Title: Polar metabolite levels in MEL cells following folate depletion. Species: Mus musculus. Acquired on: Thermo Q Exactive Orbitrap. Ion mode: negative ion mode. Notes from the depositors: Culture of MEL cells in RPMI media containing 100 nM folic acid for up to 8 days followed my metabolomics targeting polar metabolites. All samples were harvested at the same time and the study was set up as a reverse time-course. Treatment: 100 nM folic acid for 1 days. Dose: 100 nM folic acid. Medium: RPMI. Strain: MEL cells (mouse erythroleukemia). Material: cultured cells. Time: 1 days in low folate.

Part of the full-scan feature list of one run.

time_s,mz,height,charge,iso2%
478,245.044,5.6e4,-,-
478,159.067,5.2e4,-,-
478,86.033,4.9e4,-,-
478,149.046,4.5e4,-,-
478,234.697,4.4e4,-,-
478,194.906,3.9e4,-,-
478,127.015,3.7e4,-,-
478,138.988,3.5e4,-,-
478,162.013,3.3e4,-,-
478,100.988,2.8e4,-,-
478,237.077,2.8e4,-,-
478,89.793,2.7e4,-,-
478,190.950,2.6e4,-,-
478,242.221,2.5e4,-,-
478,89.794,2.4e4,-,-
481,76.970,3.9e5,-,-
481,122.968,2.3e5,-,-
481,259.005,1.0e5,-,-
481,125.901,9.6e4,-,-
481,399.101,8.0e4,-,-
481,168.082,6.4e4,-,-
481,414.542,6.1e4,-,-
481,127.040,5.9e4,-,-
481,112.004,5.0e4,-,-
481,227.079,4.4e4,-,-
481,166.997,4.2e4,-,-
481,216.016,3.7e4,-,-
481,423.042,3.2e4,-,-
481,140.966,3.2e4,-,-
481,228.206,3.2e4,-,-
483,144.007,8.2e4,-,-
483,364.120,8.0e4,-,-
483,87.045,6.0e4,-,-
483,100.041,5.9e4,-,-
483,322.051,5.3e4,-,-
483,94.985,4.8e4,-,-
483,185.082,4.6e4,-,-
483,179.057,4.2e4,-,-
483,74.994,4.1e4,-,-
483,125.036,3.6e4,-,-
483,184.968,2.9e4,-,-
483,503.197,2.7e4,-,-
485,383.116,1.4e5,-,-
485,385.053,1.2e5,-,-
485,94.993,1.0e5,-,-
485,156.944,1.0e5,-,-
485,402.062,9.1e4,-,-
485,154.948,8.9e4,-,-
485,87.020,7.7e4,-,-
485,191.029,7.2e4,-,-
485,173.958,5.6e4,-,-
485,151.997,4.5e4,-,-
485,379.071,4.4e4,-,-
485,160.026,4.3e4,-,-
485,135.045,4.3e4,-,-
485,250.987,3.9e4,-,-
485,118.958,2.7e4,-,-
488,127.999,2.0e5,-,-
488,191.011,7.5e4,-,-
488,134.047,7.2e4,-,-
488,400.075,3.7e4,-,-
488,199.062,3.2e4,-,-
488,203.093,3.1e4,-,-
488,343.029,3.0e4,-,-
488,226.182,2.8e4,-,-
488,389.054,2.6e4,-,-
488,91.040,2.4e4,-,-
490,90.972,3.7e5,-,-
490,248.974,5.2e4,-,-
490,80.012,4.6e4,-,-
490,88.012,3.9e4,-,-
490,137.987,3.4e4,-,-
490,86.025,3.3e4,-,-
490,325.019,2.9e4,-,-
492,218.031,4.2e5,1,-
492,321.047,3.1e5,-,-
492,382.064,1.1e5,-,-
492,125.900,1.0e5,-,-
492,207.035,8.3e4,-,-
492,149.034,6.6e4,-,-
492,196.075,5.7e4,-,-
492,166.958,5.2e4,-,-
492,216.033,5.2e4,-,-
492,112.936,5.2e4,-,-
492,120.973,4.7e4,-,-
492,124.988,4.7e4,-,-
492,275.053,4.2e4,-,-
492,659.117,3.8e4,-,-
492,142.015,3.7e4,-,-
492,312.009,3.3e4,-,-
492,389.987,2.7e4,-,-
492,129.059,2.5e4,-,-
495,111.020,3.3e5,-,-
495,96.978,2.6e5,-,-
495,171.078,9.7e4,-,-
495,380.049,7.9e4,-,-
495,215.013,7.1e4,-,-
495,216.063,3.5e4,-,-
495,199.098,3.0e4,-,-
495,127.975,2.7e4,-,-
495,174.955,2.6e4,-,-
497,286.105,1.6e5,-,-
497,164.039,1.3e5,-,-
497,173.082,9.8e4,-,-
497,170.053,4.2e4,-,-
497,174.041,2.6e4,-,-
497,215.057,2.4e4,-,-
499,304.116,3.2e5,1,-
499,243.028,2.5e5,-,-
499,114.936,8.9e4,-,-
499,256.992,8.4e4,-,-
499,337.042,7.7e4,-,-
499,127.004,7.1e4,-,-
499,143.035,7.1e4,-,-
499,243.063,5.7e4,-,-
499,258.922,4.0e4,-,-
499,131.018,3.8e4,-,-
499,131.072,3.5e4,-,-
502,172.958,5.1e5,-,-
502,133.015,2.4e5,-,-
502,378.099,2.3e5,-,-
502,172.002,1.9e5,-,-
502,188.546,1.9e5,-,-
502,232.925,1.2e5,-,-
502,325.042,9.6e4,-,-
502,406.045,8.3e4,-,-
502,129.025,7.7e4,-,-
502,245.115,7.5e4,-,-
502,373.023,4.3e4,-,-
502,358.127,3.6e4,-,-
502,325.167,2.9e4,-,-
502,164.036,2.3e4,-,-
504,165.020,4.9e5,-,-
504,96.978,2.4e5,-,-
504,202.073,1.5e5,-,-
504,399.043,8.5e4,-,-
504,124.041,4.7e4,-,-
504,245.000,4.4e4,-,-
504,201.052,4.1e4,-,-
504,168.051,3.5e4,-,-
504,176.029,3.4e4,-,-
504,131.026,2.7e4,-,-
506,98.967,5.5e5,-,-
506,267.026,4.4e5,-,-
506,435.056,3.1e5,-,-
506,409.044,2.6e5,-,-
506,181.072,1.6e5,-,-
506,342.078,1.6e5,-,-
506,370.091,1.5e5,-,-
506,379.017,1.4e5,-,-
506,285.537,1.2e5,-,-
506,125.901,1.1e5,-,-
506,388.101,9.6e4,-,-
506,170.994,9.3e4,-,-
506,205.000,7.4e4,-,-
506,363.022,6.6e4,-,-
506,664.121,6.1e4,-,-
506,121.041,5.0e4,-,-
506,164.981,4.1e4,-,-
506,113.036,2.7e4,-,-
508,437.072,4.4e5,-,-
508,95.980,4.1e5,-,-
508,572.083,3.7e5,1,-
508,305.046,3.6e5,1,-
508,403.030,2.2e5,-,-
508,363.039,1.9e5,-,-
508,116.983,1.9e5,-,-
508,195.051,1.3e5,-,-
508,257.042,1.0e5,-,-
508,156.968,9.8e4,-,-
508,78.959,8.3e4,-,-
508,513.077,7.6e4,-,-
508,178.073,6.4e4,-,-
511,357.069,5.4e5,-,-
511,134.865,5.0e5,-,-
511,365.054,5.0e5,-,-
511,303.003,3.5e5,-,-
511,339.075,1.9e5,-,-
511,352.058,1.7e5,-,-
511,136.892,1.2e5,-,-
511,364.058,1.2e5,-,-
511,224.981,1.2e5,-,-
511,128.983,1.1e5,-,-
511,305.000,1.1e5,-,-
511,80.917,8.4e4,-,-
511,383.065,8.2e4,-,-
511,248.979,8.1e4,-,-
511,171.007,7.9e4,-,-
511,364.070,4.9e4,-,-
513,334.047,5.6e5,-,-
513,353.054,5.1e5,-,-
513,355.053,5.0e5,-,-
513,166.975,4.4e5,-,-
513,195.811,4.2e5,-,-
513,199.806,3.3e5,-,-
513,309.047,3.2e5,-,-
513,308.068,2.9e5,-,-
513,334.060,2.2e5,-,-
513,350.055,1.9e5,-,-
513,74.962,1.7e5,-,-
513,192.989,1.6e5,-,-
513,169.834,1.3e5,-,-
513,190.008,7.9e4,-,-
513,426.073,7.8e4,-,-
513,78.919,7.4e4,-,-
515,103.004,4.2e5,-,-
515,200.021,4.0e5,-,-
515,227.087,2.0e5,-,-
515,352.070,1.6e5,-,-
515,229.086,8.5e4,-,-
518,330.920,4.4e5,-,-
518,252.055,3.6e5,-,-
518,168.837,3.0e5,-,-
518,323.080,2.6e5,-,-
518,175.014,2.4e5,-,-
518,245.126,2.4e5,-,-
518,226.882,2.3e5,-,-
518,408.061,2.0e5,-,-
518,269.015,2.0e5,-,-
518,248.055,1.9e5,-,-
518,348.088,1.7e5,-,-
518,150.887,1.6e5,-,-
518,152.884,1.6e5,-,-
518,210.991,1.5e5,-,-
518,128.901,1.3e5,-,-
518,113.992,1.2e5,-,-
518,225.995,1.2e5,-,-
518,108.938,9.1e4,-,-
518,174.829,7.5e4,-,-
518,91.745,5.1e4,-,-
520,246.058,3.9e5,-,-
520,170.834,3.5e5,-,-
520,332.917,2.4e5,-,-
520,172.831,2.3e5,-,-
520,313.005,2.0e5,-,-
520,226.905,1.7e5,-,-
520,176.029,1.3e5,-,-
520,230.004,1.2e5,-,-
520,197.958,1.1e5,-,-
520,145.062,1.0e5,-,-
520,162.041,8.1e4,-,-
522,144.870,5.6e5,-,-
522,128.892,5.0e5,-,-
522,319.007,4.9e5,-,-
522,252.942,3.9e5,-,-
522,198.955,3.5e5,-,-
522,110.899,2.5e5,-,-
522,358.127,1.9e5,-,-
522,254.939,1.4e5,-,-
522,312.909,1.3e5,-,-
522,97.002,7.8e4,-,-
525,326.066,5.1e5,-,-
525,146.867,4.4e5,-,-
525,290.089,4.2e5,-,-
525,283.031,3.4e5,-,-
525,321.004,1.7e5,-,-
525,361.008,1.6e5,-,-
525,132.887,1.6e5,-,-
525,318.011,1.4e5,-,-
525,120.013,1.3e5,-,-
525,268.902,1.1e5,-,-
525,96.938,8.0e4,-,-
527,145.008,2.6e5,-,-
527,96.922,2.6e5,-,-
527,232.925,2.3e5,-,-
527,96.973,2.3e5,-,-
527,112.999,1.4e5,-,-
527,126.998,8.7e4,-,-
529,130.958,4.1e5,-,-
529,216.994,3.0e5,-,-
529,209.935,2.8e5,-,-
529,288.910,2.7e5,-,-
529,129.056,2.6e5,-,-
529,182.989,2.6e5,-,-
529,172.958,2.4e5,-,-
529,196.986,2.2e5,-,-
529,166.015,1.9e5,-,-
529,138.020,1.3e5,-,-
529,154.993,1.1e5,-,-
529,106.023,1.1e5,-,-
529,185.004,9.5e4,-,-
529,378.074,8.6e4,-,-
531,108.902,3.1e5,-,-
531,245.027,3.0e5,-,-
531,164.840,2.5e5,-,-
531,152.989,2.4e5,-,-
531,253.057,2.3e5,-,-
531,122.025,1.7e5,-,-
531,166.009,1.7e5,-,-
531,166.836,1.6e5,-,-
531,183.007,1.6e5,-,-
531,182.010,1.5e5,-,-
531,211.932,1.2e5,-,-
531,339.201,8.8e4,-,-
531,96.944,7.2e4,-,-
531,212.988,7.2e4,-,-
534,439.150,5.4e5,-,-
534,74.940,4.7e5,-,-
534,75.009,4.5e5,-,-
534,164.012,3.8e5,-,-
534,168.013,3.6e5,-,-
534,162.843,3.4e5,-,-
534,212.003,3.3e5,-,-
534,172.026,2.6e5,-,-
534,125.001,2.2e5,-,-
534,344.076,2.1e5,-,-
534,96.967,2.0e5,-,-
534,132.955,1.7e5,-,-
534,241.030,1.6e5,-,-
534,140.976,1.6e5,-,-
534,99.970,1.6e5,-,-
534,100.971,1.4e5,-,-
534,168.833,7.8e4,-,-
536,152.996,5.2e5,-,-
536,103.999,3.8e5,-,-
536,551.174,3.4e5,-,-
536,208.003,2.5e5,-,-
536,118.015,2.4e5,-,-
536,162.071,2.4e5,-,-
536,347.076,2.4e5,-,-
536,134.046,2.1e5,-,-
536,329.154,2.0e5,-,-
536,187.098,1.2e5,-,-
536,511.103,7.7e4,-,-
538,247.005,4.8e5,-,-
538,131.035,3.6e5,-,-
538,188.021,3.0e5,-,-
538,766.114,2.4e5,-,-
538,126.904,2.4e5,-,-
538,210.034,2.3e5,-,-
538,72.993,2.2e5,-,-
538,207.015,2.1e5,-,-
538,152.036,2.1e5,-,-
538,158.083,2.0e5,-,-
538,607.136,1.7e5,-,-
538,130.999,1.6e5,-,-
538,154.015,1.4e5,-,-
538,146.046,1.3e5,-,-
538,211.084,1.2e5,-,-
538,244.005,1.2e5,-,-
538,78.959,9.5e4,-,-
538,91.746,7.4e4,-,-
540,382.552,4.4e5,-,-
540,227.012,4.4e5,-,-
540,82.954,4.2e5,-,-
540,352.029,3.9e5,-,-
540,116.036,3.5e5,-,-
540,162.840,3.4e5,-,-
540,160.842,3.4e5,-,-
540,227.087,3.1e5,-,-
540,193.024,3.0e5,-,-
540,396.097,2.9e5,-,-
540,166.044,2.8e5,-,-
540,142.051,2.8e5,-,-
540,124.988,2.7e5,-,-
540,90.028,2.5e5,-,-
540,136.864,2.4e5,-,-
540,225.995,2.2e5,-,-
540,366.110,2.0e5,-,-
540,145.051,2.0e5,-,-
540,378.086,1.8e5,-,-
540,226.049,1.4e5,-,-
540,173.082,1.1e5,-,-
540,114.020,9.5e4,-,-
543,274.982,3.9e5,-,-
543,100.004,1.9e5,-,-
543,98.025,1.4e5,-,-
543,323.080,1.3e5,-,-
543,144.067,1.0e5,-,-
543,118.023,8.5e4,-,-
543,76.959,7.9e4,-,-
545,199.806,4.2e5,-,-
545,353.091,3.3e5,-,-
545,254.016,2.5e5,-,-
545,135.945,1.3e5,-,-
545,292.032,1.2e5,-,-
545,98.949,1.2e5,-,-
545,352.094,1.0e5,-,-
545,201.803,9.2e4,-,-
545,235.997,6.8e4,-,-
547,110.025,4.4e5,-,-
547,694.133,4.1e5,1,-
547,90.972,3.4e5,-,-
547,92.048,2.6e5,-,-
547,243.028,2.0e5,-,-
547,357.069,1.6e5,-,-
547,394.081,1.5e5,-,-
547,365.054,1.4e5,-,-
547,74.962,1.3e5,-,-
547,283.265,1.3e5,-,-
547,212.076,1.1e5,-,-
547,293.063,1.1e5,-,-
547,118.952,1.0e5,-,-
547,205.053,1.0e5,-,-
547,138.020,1.0e5,-,-
547,80.965,8.0e4,-,-
547,294.180,7.5e4,-,-
547,138.861,6.2e4,-,-
547,248.979,6.0e4,-,-
547,217.017,4.6e4,-,-
